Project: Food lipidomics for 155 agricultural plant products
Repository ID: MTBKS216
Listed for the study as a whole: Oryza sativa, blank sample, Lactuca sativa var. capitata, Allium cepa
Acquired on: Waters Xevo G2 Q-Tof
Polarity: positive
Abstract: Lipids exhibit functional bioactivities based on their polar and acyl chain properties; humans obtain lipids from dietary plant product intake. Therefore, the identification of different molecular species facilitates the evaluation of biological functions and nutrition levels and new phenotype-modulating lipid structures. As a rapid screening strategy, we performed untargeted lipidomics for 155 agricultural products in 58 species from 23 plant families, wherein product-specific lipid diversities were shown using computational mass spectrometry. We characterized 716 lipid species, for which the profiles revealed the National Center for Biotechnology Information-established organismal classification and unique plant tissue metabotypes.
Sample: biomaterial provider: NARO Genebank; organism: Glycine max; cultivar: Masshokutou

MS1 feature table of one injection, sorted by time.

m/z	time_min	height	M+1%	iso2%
164.954	10.63	6.5e2	-	-
251.187	10.64	1.6e3	-	-
956.819	10.64	1.6e3	80	-
1006.916	10.64	8.7e2	-	-
229.198	10.64	7.5e2	-	-
428.376	10.64	6.3e2	-	-
898.772	10.67	2.2e3	-	-
1004.923	10.67	2.1e3	-	-
141.092	10.67	6.4e2	-	-
190.957	10.69	1.1e3	-	-
183.102	10.69	6.8e2	-	-
1012.946	10.69	5.7e2	-	-
1044.937	10.71	6.2e2	-	-
1076.982	10.73	1.7e3	-	-
870.738	10.73	7.6e2	-	-
1090.988	10.73	6.8e2	-	-
1030.939	10.75	2.0e3	81	38
901.817	10.75	1.0e3	-	-
1034.927	10.75	9.8e2	-	-
962.743	10.75	6.6e2	-	-
1018.923	10.79	5.7e2	-	-
171.148	10.82	1.2e3	-	-
129.106	10.82	9.1e2	-	-
981.794	10.82	8.1e2	-	-
430.378	10.82	7.4e2	-	-
960.654	10.82	6.8e2	-	-
1103.002	10.83	9.4e2	72	-
1102.983	10.85	9.1e2	-	-
1116.991	10.85	8.2e2	-	-
1056.942	10.85	8.2e2	-	-
898.780	10.86	2.0e3	-	-
987.810	10.86	1.7e3	-	-
227.200	10.86	7.8e2	-	-
188.961	10.88	1.8e3	-	-
872.757	10.88	1.2e3	-	-
1057.941	10.90	1.1e3	-	-
195.125	10.90	8.8e2	-	-
969.823	10.90	7.1e2	86	-
822.759	10.90	6.2e2	-	-
902.817	10.91	1.4e3	-	-
